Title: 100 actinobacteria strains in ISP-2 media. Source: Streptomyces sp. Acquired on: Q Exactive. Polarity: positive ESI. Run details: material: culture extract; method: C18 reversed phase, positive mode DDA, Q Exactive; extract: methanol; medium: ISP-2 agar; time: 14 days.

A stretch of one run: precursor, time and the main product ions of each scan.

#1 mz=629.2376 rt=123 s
over 50%:
496.1621, 629.2362
15 to 50%:
397.1300, 414.1564, 468.1673, 611.2259
up to 15%:
165.1024, 253.0636, 255.0430, 270.0660, 297.0537, 299.0692, 314.0559, 315.0641, 332.0664, 352.0960, 369.1789, 370.1066, 385.2029, 386.2063, 387.1097, 398.1327, 415.1612, 439.2131, 440.2170, 467.2080, 468.2116, 469.2143, 481.1748, 497.1650, 498.1777, 610.3240, 612.2304

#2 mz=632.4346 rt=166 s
over 50%:
227.1391
15 to 50%:
201.1234, 361.2447
up to 15%:
128.1070, 161.1285, 185.1285, 228.1429, 243.1341, 283.1288, 345.2498, 362.2482, 427.2554

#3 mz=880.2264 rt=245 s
over 50%:
317.1048, 318.1124, 319.1204, 350.0848
15 to 50%:
126.0550, 162.0762, 304.0970
up to 15%:
144.0657, 273.1082, 289.0857, 305.0629, 305.1004, 307.0963, 316.0967, 320.1238, 332.0739, 333.0581, 351.0882, 361.0943, 363.1104, 384.0728

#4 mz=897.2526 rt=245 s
over 50%:
317.1048, 318.1124, 319.1204, 350.0847
15 to 50%:
126.0550, 162.0761
up to 15%:
144.0655, 273.1085, 289.0857, 304.0969, 305.0626, 307.0964, 316.0968, 320.1238, 332.0741, 333.0589, 351.0881, 361.0951, 363.1102, 384.0725, 394.0744, 428.0608, 495.1033, 511.0980, 539.0938

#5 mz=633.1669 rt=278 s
over 50%:
535.1899
15 to 50%:
536.1932
up to 15%:
142.0862, 183.0418, 184.0969, 274.0629, 307.0424, 334.0896, 335.0737, 336.0775, 352.1003, 433.1218, 507.1947, 517.1780

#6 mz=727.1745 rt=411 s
over 50%:
316.0971, 344.0920
15 to 50%:
272.0834, 274.0627, 290.0397, 293.1048, 307.0425, 317.1036, 318.1126
up to 15%:
130.0500, 271.0756, 273.0898, 274.0845, 275.0700, 288.1023, 289.0319, 289.0863, 290.0941, 291.0472, 292.0969, 294.1082, 298.0864, 300.0784, 300.1019, 302.0814, 304.0967, 305.0633, 321.0580, 326.0812, 333.0582, 345.0956, 348.0874, 361.0534, 405.1086, 433.0853, 591.1675

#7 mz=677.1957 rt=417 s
over 50%:
291.0476
15 to 50%:
105.0336, 274.0627, 307.0425
up to 15%:
106.0368, 123.0804, 273.0551, 275.0699, 277.0860, 279.0475, 289.0320, 290.1177, 292.0510, 308.0456, 309.0584, 320.0744, 335.0740, 336.0721, 430.1266, 456.1048, 457.1114, 493.1423, 534.1525, 535.1558, 580.1600, 598.1703

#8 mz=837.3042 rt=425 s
over 50%:
265.0087, 313.2739, 344.9752, 525.0383
15 to 50%:
283.0191, 415.2227, 445.0725, 507.0277, 595.2861, 639.2324, 657.2416, 837.3044
up to 15%:
109.1010, 113.0596, 121.1013, 123.0417, 123.0804, 176.9928, 203.0526, 313.9797, 313.9941, 314.0077, 314.2773, 326.9644, 362.9860, 416.2255, 419.0097, 427.0616, 433.2343, 577.2750, 596.2916, 599.0756, 657.1908, 658.2444, 675.2505, 819.2939

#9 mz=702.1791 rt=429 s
over 50%:
289.0319, 316.0970, 318.1127, 624.1481, 652.1430
15 to 50%:
317.1037, 596.1525, 625.1530, 653.1464
up to 15%:
113.0597, 123.0417, 123.0805, 137.0578, 259.0751, 263.0528, 290.0356, 298.0860, 299.0906, 300.1030, 302.0812, 303.0472, 304.0792, 304.0966, 319.1176, 326.0810, 344.0918, 348.0684, 348.0869, 351.0683, 362.1028, 376.0633, 390.0796, 408.0894, 597.1550, 608.1525, 656.1719

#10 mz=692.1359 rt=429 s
over 50%:
318.1127, 340.0948
15 to 50%:
331.0403, 341.0996, 551.5041
up to 15%:
101.0597, 105.0335, 109.0648, 111.0805, 113.0597, 115.0753, 123.0416, 123.0805, 123.1168, 125.0596, 125.0962, 137.0961, 139.0754, 157.0856, 251.1244, 285.0343, 300.0762, 300.1018, 303.0892, 319.1160, 338.0788, 339.0865, 381.1199, 688.0760

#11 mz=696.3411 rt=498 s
over 50%:
581.2433
15 to 50%:
525.1805, 582.2462, 637.3060
up to 15%:
123.0417, 123.0804, 137.0576, 393.0860, 469.1182, 526.1826, 638.3091

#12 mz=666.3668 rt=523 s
over 50%:
621.3113
15 to 50%:
509.1857, 622.3121
up to 15%:
101.0597, 106.9016, 113.0599, 121.1009, 123.0803, 211.1307, 215.1428, 271.2059, 279.1142, 314.0060, 314.0209, 314.0374, 314.0540, 314.0719, 314.0909, 319.0645, 335.1767, 433.1544, 453.1213, 510.1887, 534.8781, 559.0557, 565.2462, 565.4176, 621.3618

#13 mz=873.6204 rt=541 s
over 50%:
441.2979, 455.3135
up to 15%:
315.1567, 442.3012, 456.3168, 482.3245, 496.3392

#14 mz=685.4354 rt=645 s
over 50%:
226.9516, 685.4359
15 to 50%:
123.0416, 240.9669
up to 15%:
103.0133, 104.9924, 132.9874, 134.9820, 137.0573, 152.1208, 158.9639, 164.0085, 172.9799, 179.0678, 181.0835, 191.0292, 195.0992, 197.0786, 197.2390, 209.0786, 209.9767, 210.9776, 224.9930, 227.9545, 237.1098, 241.9700, 242.9257, 253.1050, 277.1397, 294.9378, 295.1512, 341.1570, 362.9262, 481.2393, 612.9354, 648.1883
